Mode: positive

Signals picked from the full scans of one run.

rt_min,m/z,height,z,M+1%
51.68,732.500,2.8e4,-,-
51.68,376.022,2.4e4,-,-
51.68,755.548,2.2e4,-,-
51.68,378.018,1.9e4,-,-
51.68,733.596,1.8e4,-,-
51.68,366.784,1.4e4,-,-
51.68,1119.646,1.1e4,-,-
51.71,189.017,1.9e4,-,-
51.71,728.333,1.0e4,-,-
51.71,1299.363,1.0e4,-,-
51.74,1015.501,2.5e4,-,-
51.74,376.051,9.5e3,-,-
51.74,117.591,8.3e3,-,-
51.77,1342.844,1.9e4,-,-
51.77,1221.345,1.5e4,-,-
51.77,1121.641,1.4e4,-,-
51.77,667.176,8.3e3,-,-
51.77,376.013,4.2e3,-,-
51.80,1123.507,9.7e3,-,-
51.80,1119.572,7.7e3,-,-
51.80,380.015,6.3e3,-,-
51.83,924.271,1.2e4,-,-
51.83,1160.736,1.2e4,-,-
51.83,726.284,7.2e3,-,-
51.83,562.821,5.7e3,-,-
51.86,1017.498,1.3e4,-,-
51.86,1222.345,1.0e4,-,-
51.86,1254.540,9.2e3,-,-
51.89,561.827,2.9e4,-,-
51.89,189.018,2.0e4,-,-
51.89,609.238,1.7e4,-,-
51.89,777.234,1.3e4,-,-
51.89,1126.622,8.8e3,-,-
51.89,561.801,7.6e3,-,-
51.92,850.252,1.9e4,-,-
51.92,376.021,1.8e4,-,-
51.92,235.186,1.6e4,-,-
51.92,1118.651,1.6e4,-,-
51.92,630.191,1.4e4,-,-
51.92,304.646,1.2e4,-,-
51.92,223.543,7.1e3,-,-
51.94,818.915,1.7e4,-,-
51.94,1146.328,1.5e4,-,-
51.94,1372.382,1.5e4,-,-
51.94,704.210,1.5e4,-,-
51.94,1148.329,1.2e4,-,-
51.94,1101.634,1.0e4,-,-
51.94,379.047,1.0e4,-,-
51.97,189.020,1.3e4,-,-
51.97,611.263,1.1e4,-,-
51.97,773.518,1.0e4,-,-
51.97,1101.772,8.5e3,-,-
52.00,526.432,1.6e4,-,-
52.00,1107.705,1.3e4,-,-
52.03,644.592,2.6e4,-,-
52.03,998.289,1.8e4,-,-
52.03,188.021,1.7e4,-,-
52.03,1123.825,7.2e3,-,-
52.06,1297.366,2.0e4,-,-
52.06,363.181,1.9e4,-,-
52.06,1123.793,1.8e4,-,-
52.06,1316.296,1.6e4,-,-
52.06,729.368,1.6e4,-,-
52.06,304.636,1.2e4,-,-
52.06,304.646,1.1e4,-,-
52.06,810.455,1.0e4,-,-
52.06,792.444,9.4e3,-,-
52.06,1101.610,7.0e3,-,-
52.09,1295.367,2.6e4,-,-
52.09,1287.174,2.3e4,-,-
52.09,539.619,1.5e4,-,-
52.09,1147.327,1.5e4,-,-
52.09,925.272,1.0e4,-,-
52.09,1104.704,7.3e3,-,-
52.12,866.462,1.4e4,-,-
52.12,391.274,1.4e4,-,-
52.12,359.751,1.4e4,-,-
52.12,1271.730,1.3e4,-,-
52.12,1318.292,1.2e4,-,-
52.12,554.157,7.0e3,-,-
52.15,304.641,2.7e4,-,-
52.15,378.018,1.8e4,-,-
52.15,1000.288,1.4e4,-,-
52.15,117.590,1.4e4,-,-
52.15,778.229,1.2e4,-,-
52.17,482.405,1.9e4,-,-
52.17,818.413,1.5e4,-,-
52.17,1140.575,1.3e4,-,-
52.17,562.363,1.2e4,-,-
52.17,378.049,1.1e4,-,-
52.17,612.289,1.1e4,-,-
52.17,374.570,1.1e4,-,-
52.17,1118.764,8.1e3,-,-
52.20,117.590,2.1e4,-,-
52.20,776.233,2.0e4,-,-
52.20,810.436,1.7e4,-,-
52.20,555.175,1.3e4,-,-
52.20,1123.506,9.5e3,-,-
52.20,1139.729,9.0e3,-,-
52.23,189.018,2.0e4,-,-
52.23,641.271,1.5e4,-,-
52.26,1286.170,1.9e4,-,-
52.26,117.589,1.7e4,-,-
52.26,1072.311,1.4e4,1,71
52.26,777.553,1.2e4,-,-
52.26,405.198,8.7e3,-,-
52.26,359.138,7.6e3,-,-
52.29,1222.346,1.8e4,-,-
52.29,1142.660,1.5e4,-,-
52.29,961.528,9.8e3,1,73
52.29,1139.618,9.5e3,-,-
52.29,378.052,5.7e3,-,-
52.32,1368.384,2.1e4,-,-
52.32,1280.717,1.9e4,-,-
52.32,1036.429,1.8e4,-,-
52.32,1310.381,1.4e4,-,-
52.32,810.939,1.2e4,-,-
52.32,941.480,7.3e3,-,-
52.35,1294.366,2.2e4,-,-
52.35,977.558,1.4e4,-,-
52.35,852.249,1.2e4,-,-
52.35,1067.646,1.1e4,-,-
52.35,1123.825,8.5e3,-,-
52.38,377.046,1.7e4,-,-
52.38,1279.714,1.7e4,2,107
52.38,1122.643,9.5e3,-,-
52.38,469.345,5.5e3,-,-
52.41,1037.428,1.4e4,-,-
52.41,1253.534,1.3e4,-,-
52.44,1369.384,2.4e4,-,-
52.44,1315.295,1.6e4,-,-
52.44,970.646,1.6e4,-,-
52.44,215.848,1.1e4,-,-
52.44,956.685,7.2e3,-,-
52.46,188.021,2.6e4,-,-
52.46,189.018,1.7e4,-,-
52.46,223.545,1.2e4,-,-
52.46,957.573,1.0e4,-,-
52.50,610.296,1.9e4,-,-
52.50,1254.536,8.2e3,-,-
52.52,1035.428,2.2e4,-,-
52.52,1016.497,1.9e4,-,-
52.52,1318.296,1.6e4,-,-
52.55,1271.726,1.7e4,-,-
52.55,851.252,1.6e4,-,-
52.55,1124.797,1.4e4,-,-
52.55,304.646,1.4e4,-,-
52.58,235.165,2.6e4,-,-
52.58,1371.382,1.6e4,-,-
52.58,311.995,1.2e4,-,-
52.61,1317.295,2.0e4,-,-
52.61,811.875,7.1e3,-,-
52.64,1495.777,1.9e4,-,-
52.64,561.861,1.8e4,-,-
52.64,1000.287,1.6e4,-,-
52.64,1220.346,1.1e4,-,-
52.64,1104.701,9.5e3,-,-
52.64,223.548,9.3e3,-,-
52.66,1132.208,1.4e4,-,-
52.66,497.111,1.1e4,-,-
52.66,810.958,6.3e3,-,-
52.66,1140.731,6.0e3,-,-
52.71,271.188,1.2e4,-,-
52.71,790.247,9.4e3,-,-
52.71,405.196,8.6e3,-,-
52.74,188.020,2.9e4,-,-
52.74,704.210,1.3e4,-,-
52.74,376.021,1.3e4,-,-
52.74,726.408,7.0e3,-,-
52.76,1215.566,1.8e4,1,101
52.76,630.277,1.4e4,-,-
52.76,181.095,1.2e4,-,-
52.76,716.230,1.1e4,-,-
52.76,1311.384,1.1e4,-,-
52.76,304.647,9.8e3,-,-
52.79,380.027,2.2e4,-,-
52.79,1271.854,1.7e4,-,-
52.79,1139.573,1.5e4,-,-
52.79,303.651,1.1e4,-,-
52.79,363.188,9.9e3,-,-
52.81,608.307,2.3e4,-,-
52.81,236.186,1.5e4,-,-
52.81,1124.507,8.0e3,-,-
52.84,189.018,1.8e4,-,-
52.84,376.022,1.7e4,-,-
52.84,378.019,1.4e4,-,-
52.84,303.642,1.3e4,-,-
52.87,363.181,2.1e4,-,-
52.87,1309.383,1.3e4,-,-
52.87,897.627,1.2e4,-,-
52.87,746.353,1.1e4,-,-
52.87,1101.781,8.1e3,-,-
52.87,376.051,7.5e3,-,-
52.89,1269.740,2.1e4,-,-
52.89,391.284,1.8e4,-,-
52.89,223.547,1.2e4,-,-
52.89,653.573,9.4e3,-,-
52.89,1125.542,8.0e3,-,-
52.92,815.507,2.7e4,-,-
52.92,303.639,1.8e4,2,55
52.92,1043.656,1.3e4,-,-
52.92,1061.686,1.3e4,-,-
52.92,610.296,1.3e4,-,-
52.92,1084.694,1.2e4,-,-
52.92,1372.382,1.2e4,-,-
52.92,1148.329,7.9e3,-,-
52.95,266.232,1.3e4,-,-
52.95,727.303,9.9e3,-,-
52.97,727.395,1.4e4,-,-
52.97,799.518,1.4e4,-,-
52.97,608.316,1.2e4,-,-
52.97,777.551,1.1e4,-,-
52.97,924.272,1.0e4,-,-
52.97,1298.363,9.9e3,-,-
52.97,1123.435,6.5e3,-,-
52.97,724.341,5.4e3,-,-
53.00,1387.832,1.4e4,-,-
53.00,562.846,1.2e4,-,-
53.00,816.512,1.1e4,-,-
53.03,309.997,2.9e4,-,-
53.03,794.537,2.4e4,1,53
53.03,795.565,1.3e4,-,-
53.03,363.189,9.7e3,-,-
53.06,917.616,2.6e4,-,-
53.06,729.370,1.5e4,-,-
53.06,799.493,1.4e4,-,-
53.06,1272.729,1.2e4,-,-
53.06,1121.640,1.2e4,-,-
53.06,377.047,9.9e3,-,-
53.08,1198.687,2.1e4,2,113
53.08,894.630,1.9e4,-,-
53.08,189.018,1.6e4,-,-
53.11,1386.829,2.9e4,-,-
53.11,1296.366,2.8e4,-,-
53.11,363.672,1.1e4,-,-
53.14,794.561,2.8e4,-,-
53.14,189.015,1.6e4,-,-
53.14,728.332,1.1e4,-,-
53.14,1222.349,9.3e3,1,109
53.17,257.147,2.2e4,-,-
53.17,607.281,2.0e4,-,-
53.19,800.520,1.1e4,-,-
53.19,374.569,1.1e4,-,-
53.22,1286.171,1.6e4,-,-
53.22,539.630,1.4e4,-,-
53.22,236.169,1.3e4,-,-
53.25,1146.328,1.1e4,-,-
53.25,810.939,9.4e3,-,-
53.25,702.183,7.1e3,-,-
53.27,727.348,2.3e4,1,46
53.27,1139.618,1.0e4,-,-
53.30,257.147,1.9e4,-,-
53.30,304.636,1.2e4,-,-
53.30,610.306,1.1e4,-,-
53.30,1067.644,1.1e4,-,-
53.33,188.019,2.9e4,-,-
53.33,726.300,2.4e4,-,-
53.33,728.385,9.0e3,-,-
53.35,562.344,2.8e4,-,-
53.35,540.947,2.5e4,-,-
53.35,562.320,2.2e4,-,-
53.38,189.018,1.6e4,-,-
53.38,609.237,1.0e4,-,-
53.38,1121.641,9.1e3,-,-
53.41,359.751,1.5e4,-,-
53.41,1121.730,1.2e4,-,-
53.43,866.461,1.3e4,-,-
53.43,363.188,9.1e3,-,-
53.46,223.549,1.2e4,-,-
53.46,696.349,1.1e4,-,-
53.46,556.172,8.4e3,-,-
53.46,1101.765,5.5e3,-,-
53.48,1065.564,5.2e3,-,-
53.51,363.181,2.5e4,-,-
53.51,188.019,2.1e4,-,-
53.51,653.571,9.6e3,-,-
53.51,1384.397,8.5e3,-,-
53.51,810.454,8.2e3,-,-
53.53,562.846,8.3e3,-,-
53.56,1222.345,1.1e4,-,-
53.56,1107.677,1.1e4,-,-
53.56,728.332,1.1e4,-,-
53.56,377.046,1.1e4,-,-
53.56,641.271,1.0e4,-,-
53.56,925.271,8.5e3,-,-
53.58,1370.382,1.9e4,-,-
53.58,117.591,8.5e3,-,-
53.61,188.019,2.5e4,-,-
53.61,1147.327,1.2e4,-,-
53.61,189.014,1.1e4,-,-
53.61,378.018,1.0e4,-,-
53.61,810.939,9.6e3,-,-
53.63,391.284,8.9e3,-,-
53.66,496.117,9.0e3,-,-
53.71,729.370,1.6e4,-,-
53.71,540.447,1.4e4,-,-
53.71,381.030,7.7e3,-,-
53.73,1127.691,1.9e4,-,-
53.73,359.741,1.6e4,-,-
53.73,1036.429,1.2e4,-,-
53.73,181.095,1.2e4,-,-
53.73,379.047,9.7e3,-,-
53.73,716.230,7.7e3,-,-
53.73,1220.348,6.8e3,-,-
53.76,811.906,1.5e4,-,-
53.76,1122.653,1.1e4,-,-
53.76,309.990,8.5e3,-,-
53.76,727.303,7.7e3,-,-
53.79,562.328,1.9e4,-,-
53.79,1132.737,1.3e4,-,-
53.79,363.189,1.1e4,-,-
53.79,726.408,8.0e3,-,-
53.81,271.188,1.0e4,-,-
53.81,1067.644,1.0e4,-,-
53.84,363.171,2.5e4,-,-
53.84,304.646,9.3e3,-,-
53.84,1124.798,8.6e3,-,-
53.84,405.447,6.5e3,-,-
53.84,118.092,5.1e3,-,-
53.87,728.351,7.6e3,-,-
53.89,1218.777,2.7e4,-,-
53.89,189.018,1.5e4,-,-
53.89,266.232,1.4e4,-,-
53.89,612.290,1.1e4,-,-
53.89,1240.760,6.6e3,-,-
53.92,376.022,2.1e4,-,-
53.92,810.939,1.2e4,-,-
53.92,562.846,1.2e4,-,-
53.92,470.357,1.2e4,-,-
53.92,223.550,1.0e4,-,-
53.92,1124.515,8.8e3,-,-
53.92,562.830,6.7e3,-,-
53.95,1073.312,9.7e3,-,-
53.95,1223.349,9.6e3,-,-
53.95,304.645,8.8e3,-,-
53.95,363.673,7.7e3,-,-
53.98,628.499,1.9e4,-,-
53.98,1286.169,1.4e4,-,-
53.98,117.589,1.3e4,-,-
53.98,1107.701,9.1e3,-,-
53.98,1124.829,8.5e3,-,-
53.98,1149.324,7.2e3,-,-
53.98,494.120,5.7e3,-,-
54.00,1219.780,1.8e4,-,-
54.00,818.413,1.4e4,-,-
54.03,609.270,2.6e4,-,-
54.03,497.111,1.3e4,-,-
54.03,742.353,7.8e3,-,-
54.03,643.560,4.9e3,-,-
54.06,380.037,2.4e4,-,-
54.06,257.147,2.3e4,-,-
54.06,821.406,1.2e4,-,-
54.06,667.607,9.9e3,-,-
54.06,641.271,8.9e3,-,-
54.09,834.408,8.0e3,-,-
54.09,727.304,6.6e3,-,-
54.11,189.015,1.5e4,-,-
54.11,215.848,1.1e4,-,-
54.14,309.997,2.9e4,-,-
54.14,541.281,1.6e4,-,-
54.14,584.473,1.5e4,-,-
54.14,1146.328,1.4e4,-,-
54.14,1222.346,1.1e4,-,-
54.20,1361.262,8.6e3,-,-
54.20,363.674,7.5e3,-,-
54.20,1102.740,7.2e3,-,-
54.22,189.018,1.7e4,-,-
54.22,223.553,1.0e4,-,-
54.22,363.189,9.5e3,-,-
54.22,1037.428,8.3e3,-,-
54.25,117.589,1.3e4,-,-
54.25,117.590,1.1e4,-,-
54.25,236.168,1.1e4,-,-
54.25,223.548,8.4e3,-,-
54.25,866.462,7.9e3,-,-
54.28,540.447,2.0e4,-,-
54.28,1221.349,1.2e4,-,-
54.28,612.290,7.1e3,-,-
54.31,363.181,1.8e4,2,31
54.31,562.363,1.1e4,-,-
54.31,609.238,1.1e4,-,-
54.31,696.349,9.1e3,-,-
54.31,376.051,6.2e3,-,-
54.34,1107.709,6.4e3,-,-
54.36,562.320,1.8e4,-,-
54.36,1067.644,1.4e4,-,-
54.36,1147.328,1.1e4,-,-
54.36,1126.605,9.8e3,-,-
54.36,1121.733,9.4e3,-,-
54.36,610.306,8.1e3,-,-
54.36,561.801,6.2e3,-,-
54.39,1140.621,9.9e3,-,-
54.39,382.037,4.3e3,-,-
54.42,188.019,2.8e4,-,-
54.42,309.997,2.7e4,-,-
54.42,1084.693,8.2e3,-,-
54.45,1142.659,1.6e4,-,-
54.45,1107.674,1.4e4,-,-
54.45,117.589,1.4e4,-,-
54.45,1119.653,1.2e4,-,-
